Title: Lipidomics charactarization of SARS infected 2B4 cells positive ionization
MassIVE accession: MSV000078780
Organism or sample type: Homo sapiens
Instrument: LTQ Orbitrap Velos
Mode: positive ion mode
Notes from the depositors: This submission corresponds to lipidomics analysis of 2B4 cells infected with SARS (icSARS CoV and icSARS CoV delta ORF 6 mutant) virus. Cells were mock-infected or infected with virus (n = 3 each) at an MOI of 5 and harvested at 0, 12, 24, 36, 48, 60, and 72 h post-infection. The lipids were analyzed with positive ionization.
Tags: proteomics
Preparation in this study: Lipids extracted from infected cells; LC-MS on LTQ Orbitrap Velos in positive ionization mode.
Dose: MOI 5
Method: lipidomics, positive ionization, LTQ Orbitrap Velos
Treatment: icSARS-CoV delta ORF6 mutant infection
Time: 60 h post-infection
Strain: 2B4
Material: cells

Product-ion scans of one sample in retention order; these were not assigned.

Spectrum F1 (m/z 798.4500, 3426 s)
184.0321 286 | 423.4369 160 | 424.4437 545 | 459.2670 64 | 657.6406 67 | 738.6201 115 | 739.5798 81 | 781.4045 1000

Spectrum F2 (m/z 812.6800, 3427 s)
620.6478 54 | 627.5652 107 | 630.6569 167 | 631.6577 513 | 632.6382 1000 | 633.6442 62 | 634.6510 107 | 648.6479 65 | 649.6609 238 | 650.6353 448

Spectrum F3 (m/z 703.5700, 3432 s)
184.0179 1000 | 339.2367 48 | 340.2654 45 | 364.2403 206 | 365.2479 171 | 685.5759 191

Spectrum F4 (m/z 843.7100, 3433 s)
184.0105 1000 | 185.0041 219 | 186.0030 67 | 505.2153 45 | 824.7598 136 | 825.7342 321

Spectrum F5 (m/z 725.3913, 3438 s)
333.3192 255 | 339.9671 213 | 351.3173 1000 | 361.2486 54 | 362.2541 58 | 364.2336 200 | 365.2456 156 | 666.5157 88 | 707.6851 159 | 708.3712 534

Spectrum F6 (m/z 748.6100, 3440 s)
184.0211 1000 | 184.9877 53 | 364.2388 246 | 385.2510 97 | 607.5826 141 | 730.5167 45

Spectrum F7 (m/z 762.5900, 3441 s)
184.0241 1000 | 185.0102 223 | 186.0114 81 | 577.5446 82 | 621.6215 135

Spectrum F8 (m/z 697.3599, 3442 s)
305.2736 177 | 323.3100 980 | 340.0048 247 | 678.6850 116 | 680.2342 1000

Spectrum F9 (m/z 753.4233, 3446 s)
339.9826 180 | 361.3389 371 | 362.2432 44 | 379.3523 1000 | 392.2665 170 | 393.2678 128 | 736.2423 408

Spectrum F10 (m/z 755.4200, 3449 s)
340.0551 197 | 340.9974 71 | 342.0394 161 | 361.4189 321 | 362.3896 166 | 363.3248 272 | 364.3141 51 | 379.3300 1000 | 380.3865 487 | 381.3549 868 | 392.2571 169 | 393.3638 134 | 613.6176 44 | 614.6212 178 | 695.6995 46 | 696.5357 84 | 712.6511 59 | 737.7085 228 | 738.4133 882

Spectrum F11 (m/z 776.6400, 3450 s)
184.0336 1000 | 184.9672 82 | 385.2855 97 | 390.2755 61 | 392.2769 254 | 591.5874 115 | 635.5992 51 | 758.5891 56

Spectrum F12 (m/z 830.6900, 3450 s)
184.0163 1000 | 184.9795 192 | 687.6445 60 | 688.6716 109 | 689.6713 990 | 787.6833 53

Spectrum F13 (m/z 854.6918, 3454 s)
184.0208 1000 | 184.9816 58 | 713.6780 164

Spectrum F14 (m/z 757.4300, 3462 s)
184.0079 191 | 341.9646 130 | 343.0212 103 | 361.3185 91 | 362.3830 171 | 363.3472 290 | 364.2401 102 | 379.3514 240 | 380.3896 566 | 381.3659 1000 | 382.3880 188 | 383.4597 133 | 390.2311 123 | 391.2842 64 | 393.3461 60 | 603.5545 106 | 697.5121 352 | 698.5010 204 | 713.6246 62 | 738.7407 72 | 739.7635 342 | 740.4129 546

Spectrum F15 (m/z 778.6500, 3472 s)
184.0420 724 | 185.0320 189 | 186.0337 74 | 387.2986 264 | 390.2844 58 | 392.3033 654 | 393.3273 46 | 637.5682 110 | 654.6687 1000 | 655.6729 70 | 760.6075 108

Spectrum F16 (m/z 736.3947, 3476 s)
184.0306 1000 | 185.0109 231 | 186.0118 107 | 378.3715 66 | 425.4512 88 | 594.6962 53 | 595.6034 350 | 701.6663 89 | 718.4780 136 | 719.4658 106

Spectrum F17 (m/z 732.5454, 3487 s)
184.0455 1000 | 341.2606 49 | 364.2267 45 | 392.2662 226 | 393.2842 43 | 420.3012 49 | 591.5722 113 | 714.5709 64

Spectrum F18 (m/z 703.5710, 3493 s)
183.9978 1000 | 340.2663 43 | 364.2336 151 | 365.2267 130 | 685.5654 186

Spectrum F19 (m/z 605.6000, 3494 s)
264.2440 789 | 265.2462 462 | 282.2615 84 | 340.3477 43 | 574.6648 84 | 575.6595 166 | 586.6433 514 | 587.6120 1000 | 588.2975 44 | 605.5928 262

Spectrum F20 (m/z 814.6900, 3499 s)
184.0111 1000 | 185.0004 63 | 629.5367 129 | 650.7166 42 | 651.7014 233 | 652.6693 118 | 673.6613 44 | 755.5606 105 | 796.7242 87 | 797.7950 50

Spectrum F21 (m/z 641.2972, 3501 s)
267.2067 325 | 340.0349 92 | 435.4184 110 | 622.6451 1000 | 623.6075 692 | 624.2974 589

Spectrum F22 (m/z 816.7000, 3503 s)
184.0112 1000 | 184.9791 118 | 797.7150 57 | 798.7199 202

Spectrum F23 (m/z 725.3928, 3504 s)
333.2961 230 | 339.9635 183 | 351.3060 1000 | 361.3173 55 | 362.2181 68 | 364.2182 190 | 365.2485 153 | 666.5126 118 | 708.2433 646

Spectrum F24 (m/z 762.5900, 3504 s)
184.0048 1000 | 185.0116 221 | 185.9981 87 | 577.5256 157

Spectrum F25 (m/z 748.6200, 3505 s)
184.0175 1000 | 184.9485 81 | 364.2642 343 | 385.2456 135 | 607.5751 148 | 730.5291 67

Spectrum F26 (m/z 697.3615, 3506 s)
305.2582 181 | 311.2296 42 | 323.2843 1000 | 339.9714 290 | 573.4905 56 | 641.4641 78 | 678.7268 144 | 680.2032 985

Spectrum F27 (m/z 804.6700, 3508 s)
184.0069 1000 | 184.9916 199 | 186.0094 40 | 605.5551 50 | 662.6790 52 | 663.6541 433

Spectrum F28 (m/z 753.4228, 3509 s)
339.9616 172 | 361.3495 306 | 379.3510 1000 | 392.2387 46 | 736.2986 433

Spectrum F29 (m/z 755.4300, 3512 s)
340.0074 135 | 341.0012 107 | 341.9541 170 | 361.3635 232 | 362.3850 143 | 363.3244 280 | 364.2459 61 | 379.4032 1000 | 380.4042 483 | 381.4304 766 | 392.2592 174 | 393.2946 204 | 572.4734 50 | 614.6445 172 | 695.4987 71 | 696.5114 274 | 699.6010 43 | 736.9697 72 | 737.7887 289 | 738.4137 793

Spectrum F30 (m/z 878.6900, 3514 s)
183.9922 611 | 737.6878 1000

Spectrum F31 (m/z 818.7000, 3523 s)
184.0380 1000 | 185.0200 244 | 186.0348 139 | 633.6258 100 | 759.5961 47 | 799.7579 64 | 800.7625 195

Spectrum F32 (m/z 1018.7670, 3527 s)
368.2569 66 | 514.5462 84 | 521.0190 83 | 604.4413 88 | 605.6246 88 | 676.7460 333 | 709.8377 79 | 719.8425 67 | 737.8113 72 | 856.7788 96 | 882.6509 206 | 926.8676 66 | 933.6467 66 | 934.6988 121 | 936.7112 89 | 970.1978 118 | 983.7371 65 | 997.6256 85 | 1000.8527 1000 | 1001.8361 275 | 1007.9713 143 | 1010.2859 78

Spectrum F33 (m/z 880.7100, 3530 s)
184.0128 1000 | 184.9606 73 | 579.6162 43 | 592.5548 42 | 739.6868 193 | 821.7562 64 | 863.5756 112

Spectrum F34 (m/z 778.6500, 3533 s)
183.9975 501 | 184.9863 124 | 185.9843 61 | 387.2396 267 | 390.2420 62 | 392.2544 579 | 637.5374 142 | 654.6310 1000 | 655.6171 155 | 743.6160 113 | 760.5900 129

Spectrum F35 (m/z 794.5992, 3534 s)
183.9860 1000 | 264.2093 392 | 292.2080 76 | 521.4406 42 | 523.4507 70 | 614.6179 976 | 616.7178 126 | 632.6465 291 | 653.5599 649 | 735.5217 327

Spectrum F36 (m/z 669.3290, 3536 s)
295.2190 129 | 650.6552 1000 | 651.6540 822 | 652.2672 166

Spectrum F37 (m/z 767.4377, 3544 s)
184.0092 237 | 339.9637 157 | 375.3628 332 | 393.3658 1000 | 625.5697 63 | 626.5497 515 | 642.6107 54 | 707.5052 94 | 708.5203 87 | 749.6999 62 | 750.4360 310

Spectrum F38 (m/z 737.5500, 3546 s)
184.0763 958 | 185.0553 496 | 186.0537 349 | 247.1266 97 | 263.2450 578 | 301.2787 106 | 378.2336 163 | 475.3310 228 | 481.2540 120 | 583.5826 126 | 591.6984 1000 | 592.6444 122 | 596.5205 164 | 601.4797 284 | 613.6130 866 | 614.7362 152 | 639.6108 161 | 663.5731 204 | 681.6086 491 | 702.6560 405 | 719.8142 565 | 720.6737 307

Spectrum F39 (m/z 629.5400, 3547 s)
264.2674 156 | 267.3325 53 | 271.2031 82 | 289.2354 61 | 341.2849 1000 | 342.2748 387 | 343.2950 205 | 345.2734 252 | 611.6952 57 | 612.6258 73

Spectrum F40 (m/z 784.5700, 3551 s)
183.9974 1000 | 184.9106 50 | 390.2481 149 | 392.2678 203 | 393.4002 82 | 446.3826 154 | 448.4049 49 | 599.5925 42 | 601.5967 50 | 643.5591 97 | 724.5203 95 | 725.5374 367 | 766.6539 93

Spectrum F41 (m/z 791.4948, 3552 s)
183.9921 148 | 321.9220 169 | 417.4286 487 | 435.4284 1000 | 605.5632 54 | 606.5742 407 | 650.5370 48 | 774.4198 228

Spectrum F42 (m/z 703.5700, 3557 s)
184.0075 1000 | 340.2454 49 | 364.2403 151 | 365.2497 153 | 685.5672 209

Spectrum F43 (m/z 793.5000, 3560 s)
184.0507 554 | 185.0337 65 | 321.9116 158 | 322.9955 74 | 324.0735 115 | 418.4484 336 | 419.5005 473 | 435.4447 1000 | 436.4916 353 | 437.4603 887 | 606.5602 52 | 608.6902 174 | 612.6555 50 | 613.7586 50 | 651.9492 56 | 652.5607 701 | 733.5865 83 | 735.5565 69 | 775.7247 109 | 776.4445 710

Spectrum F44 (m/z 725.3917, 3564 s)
333.3121 244 | 339.9762 203 | 351.3182 1000 | 361.2286 60 | 362.2395 98 | 364.2567 292 | 365.2582 234 | 666.4949 158 | 708.1875 725

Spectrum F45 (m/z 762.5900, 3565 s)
184.0074 1000 | 184.9873 235 | 185.9962 77 | 577.5410 224

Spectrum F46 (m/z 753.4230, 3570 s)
339.9706 193 | 361.3326 364 | 362.2095 52 | 379.3207 1000 | 379.9423 52 | 392.2759 196 | 393.2858 158 | 735.7756 152 | 736.4248 388

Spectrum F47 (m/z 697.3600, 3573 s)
305.2915 180 | 311.3407 48 | 323.2795 1000 | 339.9789 180 | 573.6016 84 | 599.4849 43 | 641.6953 43 | 678.6978 294 | 679.7012 552 | 680.3257 770

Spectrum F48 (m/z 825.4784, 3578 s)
184.0186 49 | 451.4531 919 | 452.1121 43 | 765.6199 87 | 766.6251 56 | 807.8502 109 | 808.4872 1000

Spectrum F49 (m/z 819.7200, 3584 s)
184.0315 1000 | 185.0106 245 | 186.0073 61 | 800.7639 50 | 801.7476 111

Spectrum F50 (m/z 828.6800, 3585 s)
184.0015 1000 | 452.4408 110 | 629.5819 102 | 666.7515 60 | 687.6500 797 | 769.5767 41 | 810.7643 107 | 811.5054 181

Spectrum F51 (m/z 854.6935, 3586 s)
184.0076 1000 | 184.9130 51 | 655.5845 48 | 692.7173 50 | 713.6550 799 | 794.6067 65 | 795.6453 59 | 796.6990 47

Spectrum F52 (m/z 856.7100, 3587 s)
184.0275 1000 | 184.9819 100 | 676.7086 99 | 694.7729 92 | 715.6975 319 | 796.6512 167 | 797.6353 203 | 838.7563 685 | 856.7048 77

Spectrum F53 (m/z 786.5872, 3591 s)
183.9908 657 | 339.2523 80 | 364.2390 63 | 367.3124 42 | 392.2881 1000 | 395.3374 332 | 420.3039 178 | 448.3528 451 | 474.3691 87 | 768.6503 232

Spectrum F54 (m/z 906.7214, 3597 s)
184.0348 1000 | 185.0434 67 | 341.0059 44 | 355.0037 85 | 429.0599 200 | 592.5149 90 | 605.6089 58 | 646.4994 57 | 888.8261 52

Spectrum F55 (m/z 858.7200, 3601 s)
184.0174 1000 | 185.0015 212 | 186.0954 57 | 282.9982 139 | 474.3746 94 | 577.5889 79 | 599.6272 61 | 673.6688 83 | 696.7283 131 | 717.6902 271 | 771.4386 53 | 799.6866 88 | 815.6537 192 | 816.6348 90 | 840.7495 394 | 841.8312 42

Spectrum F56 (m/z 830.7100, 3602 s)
183.9931 1000 | 184.9657 90 | 668.6749 169 | 689.6395 96 | 811.7438 42 | 812.7200 118

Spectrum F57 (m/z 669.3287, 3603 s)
277.3146 41 | 295.2210 456 | 339.9410 144 | 650.6581 596 | 651.9523 1000

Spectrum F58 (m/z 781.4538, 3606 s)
339.9585 125 | 389.3942 400 | 407.4084 1000 | 656.6653 208 | 657.6660 121 | 721.5397 52 | 763.8152 75 | 764.4479 241

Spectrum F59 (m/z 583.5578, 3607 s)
298.2664 1000 | 299.2938 706 | 311.2610 858 | 312.2583 628 | 313.2367 67 | 565.4985 128

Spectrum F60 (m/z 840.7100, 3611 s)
648.6702 53 | 655.6013 132 | 658.7115 176 | 659.7141 664 | 660.6935 1000 | 661.7032 89 | 662.7115 109 | 676.7118 63 | 677.7098 289 | 678.6873 417 | 780.6635 383 | 781.6650 519
